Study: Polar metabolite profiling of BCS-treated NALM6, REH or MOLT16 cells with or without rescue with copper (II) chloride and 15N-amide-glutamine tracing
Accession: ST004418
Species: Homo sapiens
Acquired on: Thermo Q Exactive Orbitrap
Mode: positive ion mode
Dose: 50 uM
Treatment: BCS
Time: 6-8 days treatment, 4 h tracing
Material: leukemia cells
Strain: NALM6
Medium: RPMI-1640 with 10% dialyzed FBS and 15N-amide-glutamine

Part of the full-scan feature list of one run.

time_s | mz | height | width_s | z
314 | 173.092 | 7.8e6 | 20 | 1
314 | 124.087 | 1.1e6 | 4 | -
315 | 89.997 | 1.2e6 | 19 | -
315 | 88.076 | 1.2e6 | 19 | 1
315 | 111.055 | 1.1e6 | 22 | 1
326 | 124.087 | 1.1e6 | 6 | -
327 | 86.096 | 3.2e6 | 19 | -
327 | 89.997 | 1.3e6 | 16 | -
327 | 92.110 | 1.3e6 | 29 | -
327 | 255.043 | 1.1e6 | 9 | -
333 | 192.087 | 3.8e6 | 41 | 1
334 | 414.004 | 1.6e8 | 70 | 1
334 | 378.967 | 2.2e6 | 74 | 1
337 | 809.974 | 3.2e7 | 70 | 1
337 | 89.997 | 1.5e6 | 12 | -
337 | 413.982 | 1.4e6 | 65 | -
340 | 127.062 | 1.0e6 | 26 | 1
344 | 215.066 | 1.2e6 | 20 | 1
346 | 86.096 | 5.2e6 | 9 | -
346 | 415.097 | 3.3e6 | 13 | 1
346 | 287.086 | 1.4e6 | 19 | 1
346 | 144.982 | 1.0e6 | 41 | 1
350 | 301.047 | 2.3e6 | 20 | 1
353 | 132.102 | 2.9e7 | 22 | 1
353 | 139.119 | 1.4e7 | 23 | 1
353 | 86.096 | 7.8e6 | 16 | 1
355 | 364.988 | 3.4e6 | 78 | 1
355 | 92.110 | 3.2e6 | 19 | -
355 | 263.075 | 2.0e6 | 29 | 1
355 | 245.065 | 8.8e5 | 31 | 1
356 | 118.086 | 5.2e6 | 22 | 1
356 | 168.011 | 2.2e6 | 61 | -
356 | 351.009 | 2.2e6 | 52 | -
365 | 156.072 | 6.4e6 | 6 | -
365 | 138.049 | 2.2e6 | 6 | -
366 | 337.030 | 2.6e6 | 70 | -
372 | 188.071 | 3.0e6 | 23 | 1
375 | 185.092 | 1.4e7 | 6 | 1
375 | 102.055 | 1.0e7 | 15 | -
375 | 112.087 | 9.8e6 | 6 | -
375 | 124.087 | 7.4e6 | 9 | 1
375 | 173.092 | 6.8e6 | 6 | -
375 | 140.082 | 6.2e6 | 6 | -
375 | 97.076 | 6.1e6 | 6 | -
375 | 73.076 | 6.0e6 | 9 | -
375 | 257.076 | 5.7e6 | 6 | 1
375 | 136.087 | 5.7e6 | 6 | -
375 | 203.103 | 5.7e6 | 19 | 1
375 | 222.097 | 5.3e6 | 6 | 1
375 | 113.071 | 4.7e6 | 6 | -
375 | 221.113 | 4.7e6 | 6 | -
375 | 127.087 | 4.7e6 | 6 | -
375 | 239.066 | 4.6e6 | 6 | -
375 | 137.082 | 4.6e6 | 6 | -
375 | 151.098 | 4.6e6 | 7 | -
375 | 143.082 | 4.5e6 | 6 | -
375 | 154.098 | 4.2e6 | 6 | -
375 | 101.071 | 4.2e6 | 6 | -
375 | 367.003 | 4.1e6 | 6 | 1
375 | 125.071 | 3.7e6 | 6 | -
375 | 163.098 | 3.1e6 | 7 | -
375 | 122.071 | 3.1e6 | 6 | -
375 | 176.114 | 3.0e6 | 6 | -
375 | 179.093 | 2.7e6 | 9 | -
375 | 167.082 | 2.7e6 | 6 | -
375 | 98.071 | 2.6e6 | 4 | -
375 | 110.071 | 2.6e6 | 6 | -
375 | 125.082 | 2.3e6 | 6 | -
375 | 161.092 | 2.3e6 | 6 | -
375 | 131.082 | 2.3e6 | 6 | -
375 | 83.060 | 2.2e6 | 6 | -
375 | 126.066 | 2.2e6 | 6 | -
375 | 129.105 | 2.1e6 | 6 | -
375 | 175.098 | 2.1e6 | 7 | -
375 | 148.061 | 2.1e6 | 31 | -
375 | 166.098 | 2.0e6 | 6 | -
375 | 123.067 | 2.0e6 | 9 | -
375 | 255.043 | 2.0e6 | 6 | -
375 | 155.082 | 1.9e6 | 6 | -
375 | 138.103 | 1.8e6 | 6 | -
375 | 139.098 | 1.7e6 | 10 | -
375 | 309.064 | 1.7e6 | 10 | -
375 | 201.087 | 1.7e6 | 6 | -
375 | 220.118 | 1.7e6 | 6 | -
375 | 149.082 | 1.6e6 | 7 | -
375 | 139.087 | 1.6e6 | 6 | -
375 | 152.082 | 1.5e6 | 6 | -
375 | 190.109 | 1.5e6 | 6 | -
375 | 171.113 | 1.5e6 | 20 | -
375 | 231.097 | 1.5e6 | 6 | -
375 | 129.066 | 1.5e6 | 6 | -
375 | 165.077 | 1.5e6 | 9 | -
375 | 85.076 | 1.4e6 | 9 | -
375 | 164.093 | 1.4e6 | 6 | -
375 | 138.066 | 1.3e6 | 6 | -
375 | 192.050 | 1.3e6 | 28 | -
375 | 164.082 | 1.3e6 | 10 | -
375 | 111.055 | 1.2e6 | 6 | -
375 | 191.093 | 1.2e6 | 7 | -
375 | 378.967 | 1.0e6 | 6 | -
375 | 134.071 | 1.0e6 | 7 | -
375 | 120.081 | 1.0e6 | 6 | -
375 | 217.082 | 1.0e6 | 13 | -
375 | 95.060 | 1.0e6 | 6 | -
375 | 191.103 | 1.0e6 | 6 | -
375 | 215.102 | 1.0e6 | 6 | -
375 | 137.071 | 1.0e6 | 6 | -
375 | 171.077 | 1.0e6 | 6 | -
375 | 195.124 | 9.9e5 | 6 | -
375 | 296.130 | 9.9e5 | 6 | -
375 | 239.148 | 9.7e5 | 6 | -
375 | 233.076 | 9.5e5 | 6 | -
375 | 188.093 | 9.0e5 | 7 | -
375 | 204.124 | 8.8e5 | 6 | -
375 | 172.061 | 8.7e5 | 6 | -
375 | 186.076 | 8.6e5 | 6 | -
378 | 156.072 | 1.6e7 | 16 | -
378 | 150.058 | 9.5e6 | 19 | -
378 | 138.049 | 5.1e6 | 22 | 1
378 | 133.032 | 3.4e6 | 25 | 1
378 | 90.055 | 1.9e6 | 17 | -
390 | 159.076 | 2.3e6 | 21 | 1
391 | 141.066 | 2.7e6 | 21 | 1
400 | 418.960 | 3.9e6 | 69 | 1
401 | 814.930 | 3.2e6 | 153 | 1
409 | 124.087 | 1.1e6 | 6 | -
421 | 158.154 | 1.8e6 | 22 | 1
426 | 120.066 | 2.5e7 | 29 | 1
426 | 118.086 | 3.9e6 | 31 | -
426 | 124.100 | 2.7e6 | 25 | -
429 | 165.051 | 1.1e6 | 28 | 1
431 | 100.112 | 9.1e5 | 129 | 1
434 | 124.087 | 1.7e6 | 10 | -
435 | 257.076 | 2.4e6 | 15 | 1
435 | 139.050 | 2.3e6 | 13 | 1
435 | 282.082 | 9.6e5 | 13 | 1
437 | 116.071 | 9.0e7 | 19 | 1
437 | 122.084 | 1.5e7 | 19 | -
437 | 157.061 | 4.7e6 | 13 | 1
437 | 70.065 | 2.2e6 | 19 | 1
437 | 192.050 | 1.3e6 | 13 | 1
437 | 127.050 | 1.1e6 | 12 | 1
437 | 303.081 | 9.3e5 | 12 | 1
441 | 275.086 | 4.6e6 | 19 | 1
441 | 229.081 | 1.0e6 | 12 | 1
441 | 306.080 | 9.6e5 | 13 | 1
443 | 202.071 | 9.7e5 | 18 | 1
446 | 378.138 | 4.2e6 | 13 | 1
446 | 247.092 | 1.4e6 | 18 | 1
447 | 191.103 | 9.1e5 | 22 | -
448 | 124.087 | 1.4e6 | 6 | -
448 | 115.039 | 1.3e6 | 10 | -
448 | 220.081 | 9.6e5 | 31 | 1
451 | 182.081 | 1.1e7 | 15 | 1
451 | 382.133 | 1.4e6 | 28 | 1
451 | 256.092 | 1.2e6 | 21 | 1
451 | 123.044 | 1.1e6 | 15 | 1
453 | 263.075 | 3.4e7 | 21 | 1
453 | 192.109 | 1.4e7 | 15 | -
453 | 245.065 | 1.1e7 | 19 | 1
453 | 145.100 | 3.9e6 | 13 | -
453 | 136.076 | 3.6e6 | 15 | 1
453 | 174.085 | 3.4e6 | 15 | -
453 | 165.055 | 2.9e6 | 15 | 1
453 | 454.176 | 1.7e6 | 12 | 1
453 | 115.039 | 1.4e6 | 13 | 1
453 | 130.068 | 1.4e6 | 13 | -
453 | 444.149 | 1.3e6 | 12 | 1
454 | 285.057 | 3.0e6 | 21 | 1
456 | 220.094 | 8.8e5 | 21 | 1
456 | 292.102 | 8.8e5 | 36 | -
457 | 189.087 | 3.8e6 | 16 | 1
457 | 171.077 | 1.4e6 | 16 | 1
459 | 124.087 | 2.1e6 | 6 | -
465 | 162.113 | 2.5e6 | 16 | 1
466 | 122.081 | 3.1e6 | 16 | 1
469 | 278.086 | 1.5e6 | 30 | -
474 | 307.065 | 9.5e5 | 40 | 1
477 | 274.102 | 1.5e6 | 27 | 1
480 | 85.076 | 1.4e6 | 4 | -
481 | 124.087 | 1.1e6 | 9 | -
487 | 250.104 | 3.0e6 | 12 | 1
489 | 166.053 | 1.1e7 | 10 | 1
489 | 306.128 | 6.8e6 | 15 | 1
489 | 172.067 | 1.3e6 | 10 | -
489 | 149.027 | 1.1e6 | 10 | -
489 | 232.081 | 9.5e5 | 38 | -
490 | 256.044 | 9.4e5 | 39 | 1
491 | 124.087 | 4.2e6 | 6 | -
494 | 185.056 | 3.9e7 | 13 | 1
494 | 137.035 | 1.5e7 | 13 | 1
494 | 225.048 | 3.3e6 | 10 | 1
496 | 203.067 | 9.4e7 | 12 | 1
496 | 167.045 | 1.7e7 | 13 | 1
496 | 155.045 | 4.2e6 | 15 | 1
496 | 121.040 | 1.4e6 | 13 | -
497 | 187.072 | 2.2e6 | 13 | 1
497 | 139.050 | 1.6e6 | 15 | 1
497 | 247.092 | 1.5e6 | 18 | 1
497 | 235.092 | 1.0e6 | 18 | 1
